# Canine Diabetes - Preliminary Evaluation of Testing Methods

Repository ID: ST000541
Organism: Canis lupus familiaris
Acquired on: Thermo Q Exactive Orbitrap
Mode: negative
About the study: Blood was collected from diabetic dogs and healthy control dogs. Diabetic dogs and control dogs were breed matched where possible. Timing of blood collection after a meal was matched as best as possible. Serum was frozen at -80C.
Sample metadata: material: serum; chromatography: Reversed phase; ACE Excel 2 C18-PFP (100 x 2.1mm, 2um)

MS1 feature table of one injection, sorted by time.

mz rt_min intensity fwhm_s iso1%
445.868 0.64 9.7e4 1 -
551.880 0.64 8.5e4 1 -
821.832 0.64 8.3e4 1 -
552.889 0.64 7.6e4 2 -
650.834 0.64 7.2e4 1 -
858.832 0.64 3.9e5 2 69
516.878 0.64 3.5e5 2 29
757.859 0.64 3.0e5 2 -
825.847 0.64 2.4e5 2 -
893.835 0.64 1.7e5 2 -
315.935 0.64 1.5e5 2 -
823.842 0.64 1.4e5 2 -
824.838 0.64 1.2e5 1 -
792.355 0.64 1.2e5 2 -
826.348 0.64 1.1e5 1 -
860.342 0.64 1.0e5 2 -
758.361 0.64 9.6e4 2 -
670.852 0.64 9.3e4 2 -
155.991 0.64 9.2e4 3 -
724.366 0.64 9.1e4 2 -
630.882 0.64 6.9e4 2 -
725.374 0.64 3.3e5 2 132
622.891 0.64 2.8e5 2 13
827.355 0.64 2.7e5 2 52
691.381 0.64 2.7e5 2 -
861.349 0.64 2.3e5 2 126
929.337 0.64 2.2e5 2 83
657.387 0.64 1.9e5 2 -
970.814 0.64 1.1e5 2 -
664.873 0.64 9.9e4 1 -
786.840 0.64 8.1e4 1 -
869.336 0.64 7.7e4 1 70
330.906 0.64 7.2e4 2 -
759.368 0.65 3.5e5 2 47
793.362 0.65 3.2e5 2 120
996.822 0.65 3.2e5 2 19
800.849 0.65 2.8e5 1 19
689.871 0.65 2.7e5 2 -
834.842 0.65 2.3e5 2 -
808.835 0.65 2.3e5 2 22
895.343 0.65 2.2e5 1 60
902.828 0.65 1.9e5 1 -
936.823 0.65 1.7e5 1 -
140.981 0.65 9.4e4 3 -
690.372 0.65 8.5e4 2 -
835.342 0.65 7.8e4 1 -
833.831 0.65 7.7e4 1 -
767.354 0.65 7.4e4 1 72
733.362 0.65 6.7e4 1 76
672.859 0.65 4.1e5 2 17
962.828 0.65 3.8e5 2 20
740.847 0.65 2.8e5 2 18
766.854 0.65 2.6e5 2 20
868.836 0.65 2.5e5 2 22
732.861 0.65 2.3e5 2 22
698.867 0.65 2.0e5 2 22
113.981 0.65 1.5e5 3 -
963.330 0.65 1.3e5 1 60
692.844 0.65 1.3e5 2 -
944.809 0.65 1.0e5 2 -
801.347 0.65 9.3e4 1 -
731.844 0.65 7.7e4 1 -
866.804 0.65 5.9e5 1 -
468.897 0.65 5.8e5 2 10
536.885 0.65 5.5e5 1 -
604.872 0.65 5.1e5 2 13
332.922 0.65 5.0e5 2 -
934.792 0.65 4.3e5 1 -
727.850 0.65 3.7e5 1 -
761.843 0.65 3.7e5 1 20
693.857 0.65 3.5e5 1 21
795.837 0.65 3.5e5 1 -
829.832 0.65 2.9e5 1 28
863.825 0.65 2.8e5 1 -
659.861 0.65 2.6e5 1 -
897.820 0.65 2.3e5 1 -
931.812 0.65 2.1e5 1 -
208.937 0.65 1.6e5 1 -
876.822 0.65 1.5e5 2 -
456.864 0.65 1.4e5 1 -
625.869 0.65 1.3e5 1 17
524.850 0.65 1.3e5 1 -
298.906 0.65 1.3e5 1 -
965.807 0.65 1.2e5 1 -
796.339 0.65 1.2e5 1 -
388.876 0.65 1.1e5 1 -
864.327 0.65 1.1e5 1 -
769.831 0.65 1.1e5 1 -
762.348 0.65 1.0e5 1 71
803.827 0.65 9.4e4 1 -
260.873 0.65 9.2e4 1 -
592.838 0.65 9.0e4 1 -
898.321 0.65 8.6e4 1 -
383.924 0.65 8.3e4 2 -
832.814 0.65 7.9e4 1 -
342.896 0.65 7.2e4 1 -
400.909 0.66 5.8e5 2 -
264.934 0.66 3.9e5 2 -
232.935 0.66 3.9e5 1 -
128.960 0.66 2.4e5 2 -
98.956 0.66 1.5e5 1 -
728.350 0.66 1.4e5 1 -
694.358 0.66 1.2e5 1 63
166.943 0.66 9.3e4 1 -
735.839 0.66 8.3e4 1 -
882.777 0.66 8.3e4 1 -
320.888 0.66 8.0e4 1 -
610.826 0.66 7.1e4 1 -
719.860 0.66 3.5e5 1 -
716.844 0.66 3.4e5 1 -
821.839 0.66 2.8e5 1 -
651.871 0.66 2.2e5 1 -
508.866 0.66 1.3e5 1 -
638.825 0.66 6.1e5 1 -
244.888 0.66 4.7e5 1 -
304.903 0.66 4.4e5 1 -
312.877 0.66 3.3e5 1 -
380.864 0.66 2.8e5 1 -
236.916 0.66 2.2e5 1 -
176.901 0.66 2.0e5 1 -
626.799 0.67 5.9e5 1 -
146.947 0.67 4.1e5 1 -
678.724 0.67 3.2e5 1 -
368.871 0.67 3.1e5 1 -
154.919 0.67 2.0e5 1 -
148.944 0.67 1.7e5 1 -
542.748 0.67 5.9e5 1 -
426.830 0.67 5.0e5 1 -
538.754 0.67 4.9e5 1 -
610.735 0.67 4.8e5 1 -
666.698 0.67 4.5e5 1 -
606.742 0.67 4.5e5 1 -
552.777 0.67 4.5e5 1 -
668.695 0.67 4.3e5 1 -
596.713 0.67 4.0e5 1 -
418.799 0.67 1.6e5 2 -
284.846 0.67 1.5e5 1 -
312.863 0.67 1.4e5 1 -
646.641 0.67 4.8e5 2 -
528.726 0.67 4.6e5 3 -
656.669 0.67 4.2e5 1 -
658.666 0.67 4.1e5 1 -
534.716 0.67 4.0e5 2 -
292.852 0.67 2.8e5 3 -
716.626 0.67 2.4e5 1 -
602.703 0.67 2.2e5 1 -
714.630 0.67 2.2e5 1 -
660.664 0.67 2.0e5 1 -
708.592 0.67 1.8e5 2 -
585.663 0.67 1.6e5 2 -
486.741 0.67 1.5e5 2 -
764.554 0.67 1.5e5 2 -
370.822 0.67 1.4e5 2 -
832.540 0.67 1.4e5 1 -
583.666 0.67 1.4e5 1 -
430.778 0.67 1.4e5 2 -
555.685 0.67 1.2e5 1 -
360.841 0.67 8.6e4 1 -
648.637 0.68 5.3e5 3 -
592.674 0.68 5.2e5 2 -
206.973 0.68 4.6e5 1 -
576.657 0.68 4.0e5 2 -
350.811 0.68 3.6e5 3 -
586.687 0.68 3.6e5 2 -
476.758 0.68 3.3e5 1 -
706.597 0.68 2.9e5 2 -
150.983 0.68 2.6e5 1 -
704.600 0.68 2.4e5 2 -
822.512 0.68 2.4e5 2 -
824.510 0.68 2.2e5 2 -
158.978 0.68 2.1e5 1 -
614.641 0.68 1.6e5 2 -
672.602 0.68 1.5e5 2 -
176.962 0.68 1.5e5 2 -
766.550 0.68 1.4e5 2 -
826.510 0.68 1.3e5 2 -
594.673 0.68 1.3e5 2 -
619.656 0.68 1.1e5 1 -
671.604 0.68 1.0e5 1 -
677.615 0.68 9.5e4 2 -
524.687 0.68 5.5e5 2 -
408.770 0.68 4.3e5 2 -
812.486 0.68 3.6e5 2 -
698.565 0.68 3.0e5 2 -
650.635 0.68 3.0e5 2 -
800.458 0.68 2.7e5 2 -
663.575 0.68 2.6e5 1 -
599.599 0.68 2.2e5 2 -
623.565 0.68 2.1e5 2 -
595.584 0.68 1.9e5 2 -
608.633 0.68 1.8e5 2 -
603.615 0.68 1.7e5 2 -
400.738 0.68 1.6e5 2 -
545.656 0.68 1.6e5 2 -
643.621 0.68 1.5e5 3 -
664.567 0.68 1.5e5 1 -
642.608 0.68 1.5e5 2 -
576.611 0.68 1.5e5 2 -
700.566 0.68 1.5e5 2 -
874.438 0.68 1.3e5 1 -
627.579 0.68 1.2e5 2 -
669.583 0.68 1.2e5 2 -
697.565 0.68 1.1e5 2 -
612.644 0.68 1.1e5 1 -
870.436 0.68 9.5e4 1 -
638.608 0.68 6.2e5 2 25
518.698 0.68 4.7e5 2 -
688.535 0.68 4.2e5 2 -
626.585 0.68 3.2e5 2 -
584.644 0.68 2.9e5 2 -
694.572 0.68 2.8e5 1 -
816.486 0.68 2.8e5 2 -
629.578 0.68 2.8e5 2 -
516.655 0.68 2.5e5 2 -
624.562 0.68 2.2e5 1 -
808.459 0.68 2.0e5 2 -
684.544 0.68 2.0e5 2 -
692.551 0.68 1.9e5 2 58
668.589 0.68 1.7e5 2 -
687.536 0.68 1.5e5 2 -
604.656 0.68 1.5e5 2 -
651.547 0.68 1.5e5 1 -
721.528 0.68 1.3e5 1 -
632.587 0.68 1.3e5 1 -
661.573 0.68 1.3e5 1 -
592.585 0.68 1.2e5 1 -
748.492 0.68 1.1e5 1 -
544.658 0.68 1.1e5 1 -
677.507 0.68 1.0e5 2 -
574.615 0.69 5.2e5 2 -
814.481 0.69 4.5e5 2 -
566.626 0.69 4.3e5 2 -
508.671 0.69 3.8e5 3 -
103.960 0.69 3.0e5 3 -
653.542 0.69 2.8e5 2 -
609.629 0.69 2.0e5 2 -
654.537 0.69 2.0e5 2 -
682.520 0.69 1.8e5 1 -
652.541 0.69 1.8e5 2 -
622.549 0.69 1.7e5 2 -
342.779 0.69 1.6e5 2 -
546.655 0.69 1.6e5 2 -
596.581 0.69 1.6e5 1 -
618.613 0.69 1.4e5 1 -
612.601 0.69 1.2e5 2 -
661.529 0.69 1.2e5 2 -
607.586 0.69 1.2e5 2 -
806.455 0.69 5.6e5 2 -
802.459 0.69 5.4e5 2 -
630.577 0.69 4.9e5 3 -
470.677 0.69 4.5e5 2 -
636.613 0.69 4.4e5 2 38
288.769 0.69 4.2e5 3 -
588.593 0.69 3.5e5 2 -
657.559 0.69 3.0e5 2 -
633.594 0.69 2.8e5 2 40
812.387 0.69 2.6e5 1 -
690.535 0.69 2.6e5 2 -
604.614 0.69 2.4e5 2 -
507.647 0.69 2.3e5 2 -
659.556 0.69 2.3e5 2 -
530.634 0.69 2.2e5 2 -
594.584 0.69 2.1e5 2 -
818.425 0.69 2.1e5 2 -
756.524 0.69 2.0e5 2 -
466.683 0.69 1.8e5 2 -
754.529 0.69 1.7e5 2 -
565.605 0.69 1.7e5 2 -
832.449 0.69 1.7e5 2 -
665.543 0.69 1.6e5 1 -
744.493 0.69 1.6e5 2 73
654.585 0.69 1.6e5 2 -
704.505 0.69 1.5e5 1 -
526.683 0.69 1.5e5 2 -
613.643 0.69 1.5e5 2 -
830.453 0.69 1.5e5 1 -
666.595 0.69 1.4e5 2 -
666.543 0.69 1.4e5 1 -
551.669 0.69 1.4e5 2 -
602.614 0.69 1.4e5 2 -
681.522 0.69 1.4e5 2 -
862.409 0.69 1.3e5 2 -
672.555 0.69 1.3e5 1 -
483.682 0.69 1.2e5 1 -
799.432 0.69 1.1e5 2 -
352.762 0.69 5.5e5 2 -
234.848 0.69 4.5e5 2 -
458.697 0.69 3.7e5 3 -
478.709 0.69 3.7e5 2 -
822.421 0.69 2.4e5 2 -
605.613 0.69 2.3e5 2 -
658.559 0.69 2.2e5 2 -
662.572 0.69 2.1e5 2 -
422.747 0.69 2.1e5 2 -
600.602 0.69 1.8e5 2 -
656.568 0.69 1.7e5 2 -
606.653 0.69 1.7e5 2 -
810.480 0.69 1.7e5 2 -
517.676 0.69 1.6e5 2 -
637.563 0.69 1.6e5 1 49
604.567 0.69 1.5e5 2 -
573.636 0.69 1.3e5 2 -
824.418 0.69 1.3e5 1 -
751.506 0.69 1.2e5 1 -
644.553 0.69 1.2e5 2 -
534.672 0.69 1.2e5 2 -
120.928 0.69 1.1e5 3 -
711.500 0.69 1.0e5 2 -
505.651 0.69 9.3e4 1 -
628.579 0.70 5.8e5 3 -
236.845 0.70 4.4e5 2 -
350.765 0.70 4.1e5 2 -
528.636 0.70 3.1e5 2 -
594.626 0.70 3.0e5 2 -
820.421 0.70 2.9e5 2 -
538.665 0.70 2.7e5 2 -
364.788 0.70 2.4e5 2 -
667.588 0.70 2.2e5 2 -
575.636 0.70 2.1e5 2 -
476.712 0.70 2.1e5 2 -
828.460 0.70 1.8e5 1 -
691.551 0.70 1.6e5 2 -
610.629 0.70 1.6e5 2 -
306.830 0.70 1.4e5 2 -
671.557 0.70 1.3e5 1 -
582.602 0.70 1.2e5 2 -
548.693 0.70 1.0e5 2 -
715.519 0.70 8.0e4 1 -
586.594 0.70 5.0e5 2 -
468.680 0.70 5.0e5 2 -
686.539 0.70 3.9e5 2 -
410.721 0.70 3.9e5 2 -
596.623 0.70 3.8e5 2 -
696.569 0.70 3.5e5 2 -
412.718 0.70 3.4e5 2 -
584.596 0.70 3.4e5 2 -
472.675 0.70 3.2e5 2 -
480.707 0.70 3.1e5 2 -
526.638 0.70 2.5e5 2 -
746.493 0.70 2.5e5 2 -
408.724 0.70 2.2e5 2 -
244.876 0.70 2.0e5 3 -
468.725 0.70 1.8e5 2 -
414.715 0.70 1.7e5 2 -
246.874 0.70 1.5e5 3 -
683.519 0.70 1.5e5 2 -
482.704 0.70 1.3e5 1 -
592.630 0.70 9.5e4 2 -
712.543 0.70 8.7e4 1 -
302.835 0.70 4.6e5 2 -
354.759 0.70 4.6e5 2 -
362.791 0.70 4.5e5 3 -
304.832 0.70 4.3e5 2 -
191.995 0.70 4.1e5 2 -
360.794 0.70 3.4e5 2 -
420.750 0.70 3.3e5 2 -
536.667 0.70 2.8e5 2 -
298.798 0.70 2.0e5 2 -
356.757 0.70 2.0e5 2 -
238.842 0.70 2.0e5 2 -
148.904 0.70 1.8e5 1 -
418.753 0.70 1.6e5 2 -
428.782 0.70 1.6e5 1 -
199.034 0.70 1.5e5 1 -
142.012 0.70 1.5e5 1 -
372.820 0.70 1.5e5 1 -
602.570 0.70 1.4e5 2 -
590.582 0.70 1.3e5 2 -
660.531 0.70 1.1e5 1 -
582.556 0.70 1.1e5 2 -
649.631 0.70 8.9e4 1 -
161.994 0.70 4.4e5 2 -
186.038 0.70 4.3e5 1 -
146.906 0.70 2.1e5 1 -
163.991 0.70 1.1e5 2 -
168.078 0.71 5.0e5 1 -
284.098 0.71 4.9e5 1 -
207.051 0.71 4.5e5 1 -
574.568 0.71 3.9e5 2 -
85.029 0.71 2.3e5 1 -
226.887 0.71 1.1e5 1 -
290.767 0.71 9.6e4 2 -
576.565 0.71 5.9e5 2 -
578.563 0.71 5.6e5 2 -
498.638 0.71 5.5e5 1 -
810.393 0.71 5.2e5 2 -
556.597 0.71 5.2e5 2 -
460.648 0.71 5.0e5 2 -
680.501 0.71 4.8e5 1 -
566.582 0.71 4.8e5 1 -
458.651 0.71 4.7e5 2 -
622.540 0.71 4.2e5 1 -
516.610 0.71 4.2e5 1 -
518.606 0.71 4.1e5 2 -
812.394 0.71 4.0e5 2 -
520.605 0.71 3.9e5 2 -
462.645 0.71 3.7e5 2 -
648.528 0.71 3.7e5 1 -
649.526 0.71 3.5e5 1 63
814.391 0.71 3.4e5 1 -
